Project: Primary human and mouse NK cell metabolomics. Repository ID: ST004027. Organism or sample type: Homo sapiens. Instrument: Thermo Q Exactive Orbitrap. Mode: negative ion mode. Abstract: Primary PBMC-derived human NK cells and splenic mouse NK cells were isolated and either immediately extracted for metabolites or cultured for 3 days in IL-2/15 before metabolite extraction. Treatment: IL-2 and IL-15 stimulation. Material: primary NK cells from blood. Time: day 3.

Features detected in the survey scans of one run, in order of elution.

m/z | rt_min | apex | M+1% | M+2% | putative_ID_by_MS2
167.995 | 8.72 | 5.4e5 | - | - |
447.989 | 8.72 | 4.5e5 | 23 | 16 |
170.995 | 8.72 | 3.5e5 | - | - |
465.999 | 8.72 | 3.4e5 | 26 | 16 |
503.997 | 8.72 | 2.8e5 | - | - |
139.005 | 8.72 | 2.4e5 | - | - |
179.054 | 8.77 | 6.2e6 | 6 | 1 |
294.081 | 8.77 | 9.3e5 | 11 | - |
161.044 | 8.77 | 8.1e5 | 5 | - |
367.103 | 8.77 | 5.8e5 | - | - |
361.005 | 8.77 | 5.7e5 | 13 | - |
589.021 | 8.77 | 2.7e5 | - | - |
101.023 | 8.83 | 1.3e6 | 3 | - |
145.012 | 8.83 | 1.2e6 | - | - |
217.987 | 8.83 | 6.5e5 | - | - |
320.073 | 8.83 | 2.5e5 | - | - |
399.044 | 8.83 | 2.4e5 | - | - |
140.010 | 8.89 | 1.1e7 | 2 | 1 |
78.957 | 8.89 | 2.2e6 | - | - |
303.011 | 8.89 | 1.5e6 | 4 | - |
281.029 | 8.89 | 1.2e6 | 12 | 48 |
347.038 | 8.89 | 7.8e5 | 11 | - |
401.067 | 8.89 | 5.2e5 | 13 | - |
444.029 | 8.89 | 4.0e5 | - | - |
295.965 | 8.89 | 3.0e5 | - | - |
351.098 | 8.89 | 2.9e5 | 9 | - |
466.011 | 8.89 | 2.4e5 | - | - |
333.057 | 8.94 | 4.6e6 | 10 | 2 |
96.968 | 9.06 | 9.3e5 | - | - |
322.043 | 9.06 | 4.7e5 | 10 | - |
302.063 | 9.06 | 2.9e5 | 9 | - |
259.021 | 9.12 | 4.3e5 | 6 | - |
115.002 | 9.17 | 2.4e6 | 4 | - |
134.016 | 9.17 | 4.6e5 | - | - |
96.968 | 9.23 | 3.7e6 | - | - |
445.051 | 9.23 | 1.3e6 | 12 | - |
308.056 | 9.23 | 2.3e5 | 7 | 4 |
194.945 | 9.29 | 6.1e5 | - | - |
176.934 | 9.29 | 4.6e5 | - | - |
216.927 | 9.29 | 4.4e5 | - | - |
174.945 | 9.29 | 4.0e5 | - | - |
168.989 | 9.29 | 2.8e5 | - | - |
135.028 | 9.46 | 4.2e6 | 4 | - |
207.013 | 9.46 | 4.2e5 | 6 | - |
152.985 | 9.46 | 3.3e5 | - | - |
189.050 | 9.46 | 2.5e5 | - | - |
241.010 | 9.51 | 2.0e6 | 6 | - |
565.044 | 9.57 | 3.6e6 | 17 | 5 | Uridine diphosphate glucose, C15H24N2O17P2 [M-H]-
199.968 | 9.63 | 2.6e6 | 3 | 9 |
170.995 | 9.63 | 2.8e5 | 4 | 5 |
402.993 | 9.68 | 3.5e6 | 10 | 3 |
132.029 | 9.68 | 2.8e6 | 5 | - |
362.049 | 9.68 | 1.7e6 | 10 | - |
175.034 | 9.68 | 1.7e6 | 5 | - |
505.985 | 9.74 | 1.3e7 | 12 | 3 |
527.954 | 9.74 | 7.3e6 | 26 | 14 |
425.078 | 9.74 | 5.5e6 | 14 | 8 |
263.474 | 9.74 | 2.7e6 | 21 | - |
426.020 | 9.74 | 1.6e6 | 10 | 2 |
134.045 | 9.74 | 1.5e6 | 5 | - |
392.901 | 9.74 | 8.1e5 | 14 | 12 |
516.970 | 9.74 | 5.1e5 | 45 | - |
545.965 | 9.74 | 4.5e5 | 24 | 17 |
549.935 | 9.74 | 4.1e5 | 24 | 14 |
625.930 | 9.74 | 4.0e5 | 26 | 17 |
264.472 | 9.74 | 3.4e5 | - | - |
259.021 | 9.79 | 1.1e6 | 7 | - |
184.984 | 9.79 | 7.0e5 | 3 | - |
447.060 | 9.79 | 2.8e5 | 15 | - |
440.130 | 9.96 | 6.5e5 | 21 | - | folic acid, C19H19N7O6 [M-H]-
96.959 | 9.96 | 5.8e5 | - | - |
402.009 | 10.07 | 3.3e5 | 9 | - |
289.066 | 10.13 | 7.5e5 | - | - |
271.056 | 10.13 | 7.4e5 | - | - |
313.002 | 10.19 | 9.2e5 | 6 | 3 |
165.039 | 10.19 | 8.4e5 | 5 | - |
209.029 | 10.19 | 2.5e5 | - | - |
338.065 | 10.19 | 2.5e5 | - | - |
96.959 | 10.25 | 1.5e6 | - | - |
88.986 | 10.31 | 6.0e5 | - | - |
210.971 | 10.31 | 4.8e5 | - | - |
288.948 | 10.31 | 2.9e5 | - | - |
744.080 | 10.31 | 2.7e5 | 24 | - |
254.990 | 10.36 | 4.4e6 | 7 | 2 |
94.979 | 10.36 | 1.0e6 | - | - |
138.969 | 10.36 | 2.5e5 | - | - |
98.954 | 10.42 | 2.3e6 | - | - |
611.141 | 10.42 | 1.4e6 | 24 | 10 |
166.973 | 10.42 | 1.1e6 | - | - |
264.941 | 10.42 | 6.2e5 | - | - |
352.956 | 10.42 | 4.3e5 | - | - |
174.936 | 10.42 | 4.1e5 | - | - |
305.067 | 10.42 | 3.7e5 | - | - |
98.963 | 10.42 | 3.7e5 | - | - |
96.958 | 10.47 | 4.1e7 | - | - |
194.926 | 10.47 | 8.7e6 | - | - |
216.908 | 10.47 | 2.3e6 | - | - |
118.940 | 10.47 | 6.5e5 | - | - |
97.958 | 10.47 | 3.0e5 | - | - |
85.028 | 10.53 | 2.9e5 | - | - |
96.968 | 10.58 | 3.8e5 | - | - |
129.018 | 10.64 | 7.6e6 | 5 | - |
173.007 | 10.64 | 7.1e6 | 6 | 1 |
85.028 | 10.64 | 2.9e6 | 4 | - |
87.007 | 10.64 | 9.9e5 | 3 | - |
191.018 | 10.69 | 7.6e7 | 7 | 1 |
111.007 | 10.69 | 1.4e7 | 5 | 1 |
294.992 | 10.69 | 6.2e6 | 6 | 3 |
212.987 | 10.69 | 3.4e6 | - | - |
217.014 | 10.69 | 2.5e6 | 6 | 2 |
442.014 | 10.69 | 1.6e6 | 11 | 3 |
293.996 | 10.69 | 1.5e6 | - | - |
126.987 | 10.69 | 1.2e6 | 2 | 14 |
230.998 | 10.69 | 1.2e6 | 11 | 12 |
372.968 | 10.69 | 1.0e6 | 14 | 5 |
482.958 | 10.69 | 9.2e5 | 12 | 3 |
405.013 | 10.69 | 7.8e5 | 25 | - |
216.018 | 10.69 | 5.6e5 | - | - |
168.997 | 10.69 | 5.4e5 | 12 | - |
214.985 | 10.69 | 4.3e5 | - | - |
405.026 | 10.69 | 4.2e5 | 14 | - |
147.028 | 10.69 | 3.7e5 | 6 | - |
213.988 | 10.69 | 3.2e5 | 17 | - |
426.995 | 10.69 | 2.4e5 | 25 | - |
144.997 | 10.69 | 2.3e5 | - | - |
371.972 | 10.69 | 2.3e5 | - | - |
504.927 | 10.74 | 5.1e5 | 28 | 14 |
252.980 | 10.74 | 2.7e5 | 12 | 15 |
166.053 | 10.90 | 1.3e6 | - | - |
338.987 | 11.07 | 2.7e5 | 8 | - |
173.008 | 11.19 | 1.4e6 | 6 | - |
166.053 | 11.19 | 1.3e6 | - | - |
166.053 | 11.48 | 1.4e6 | - | - |
579.024 | 11.60 | 2.5e5 | 16 | - |
543.948 | 11.71 | 4.3e5 | 25 | 14 |
145.096 | 11.77 | 7.9e6 | 7 | - |
313.184 | 11.77 | 6.7e5 | 12 | - |
521.980 | 11.77 | 4.7e5 | 11 | 4 |
166.053 | 11.94 | 1.4e6 | - | - |
173.103 | 12.16 | 2.3e7 | 6 | - |
131.081 | 12.16 | 1.1e7 | 5 | - |
369.196 | 12.16 | 3.3e6 | 12 | 1 | C12H26N8NaO4-
521.324 | 12.16 | 1.4e6 | 20 | - |
347.214 | 12.16 | 1.1e6 | 14 | - | C12H27N8O4-
156.076 | 12.16 | 1.0e6 | 6 | - |
695.435 | 12.16 | 5.7e5 | 27 | - |
565.290 | 12.16 | 3.7e5 | 23 | - |
174.100 | 12.16 | 2.9e5 | 5 | - |
195.085 | 12.21 | 1.1e6 | 6 | - |
178.058 | 12.21 | 8.5e5 | 7 | - |
391.178 | 12.21 | 3.7e5 | 11 | - |
384.190 | 12.21 | 3.0e5 | 12 | - |
94.979 | 12.27 | 1.2e6 | - | - |
172.956 | 12.33 | 4.6e5 | - | - |
154.946 | 12.33 | 3.6e5 | - | - |
235.077 | 12.33 | 2.9e5 | - | - |
94.979 | 12.44 | 1.1e6 | - | - |
320.061 | 12.49 | 7.3e5 | 12 | - | C11H14NO10-
302.050 | 12.49 | 6.8e5 | - | - |
342.042 | 12.49 | 2.9e5 | - | - |
240.050 | 12.49 | 2.3e5 | - | - |
94.979 | 12.72 | 1.1e6 | - | - |
166.053 | 13.65 | 1.7e6 | - | - |
94.979 | 13.88 | 1.1e6 | - | - |
195.904 | 14.67 | 2.6e5 | - | - |
194.904 | 14.73 | 1.7e6 | - | - |
116.927 | 14.89 | 2.4e6 | - | - |
94.979 | 14.89 | 1.2e6 | - | - |
117.927 | 15.17 | 2.6e5 | - | - |
82.973 | 15.45 | 3.7e5 | - | - |
738.753 | 15.45 | 3.4e5 | 13 | - |
685.771 | 15.51 | 5.0e5 | 14 | - |
453.847 | 15.51 | 3.8e5 | - | - |
188.946 | 15.51 | 2.7e5 | - | - |
897.698 | 15.51 | 2.4e5 | 14 | - |
228.930 | 15.56 | 7.0e7 | 2 | 1 |
162.958 | 15.56 | 5.3e7 | 1 | 1 |
188.938 | 15.56 | 4.7e7 | 2 | 1 |
122.966 | 15.56 | 4.0e7 | 1 | 1 |
334.894 | 15.56 | 3.5e7 | 4 | 2 |
294.902 | 15.56 | 3.4e7 | 4 | 2 |
400.865 | 15.56 | 3.2e7 | 5 | 2 |
440.858 | 15.56 | 1.2e7 | 5 | 3 |
268.923 | 15.56 | 8.7e6 | 2 | 1 |
277.923 | 15.56 | 8.3e6 | 3 | 1 |
206.948 | 15.56 | 7.5e6 | 3 | 1 |
140.976 | 15.56 | 6.9e6 | 1 | 1 |
100.984 | 15.56 | 6.8e6 | 1 | 1 |
347.884 | 15.56 | 6.7e6 | 5 | - |
506.829 | 15.56 | 6.0e6 | 7 | 3 |
612.793 | 15.56 | 5.1e6 | 8 | 3 |
367.880 | 15.56 | 5.0e6 | 5 | - |
312.912 | 15.56 | 5.0e6 | 4 | 3 |
237.931 | 15.56 | 4.6e6 | 3 | 2 |
171.959 | 15.56 | 4.5e6 | 2 | - |
343.894 | 15.56 | 4.1e6 | 5 | 2 |
546.821 | 15.56 | 3.4e6 | 6 | 3 |
166.956 | 15.56 | 3.4e6 | 3 | 1 |
824.720 | 15.56 | 2.5e6 | 10 | 4 |
145.982 | 15.56 | 2.3e6 | 3 | - |
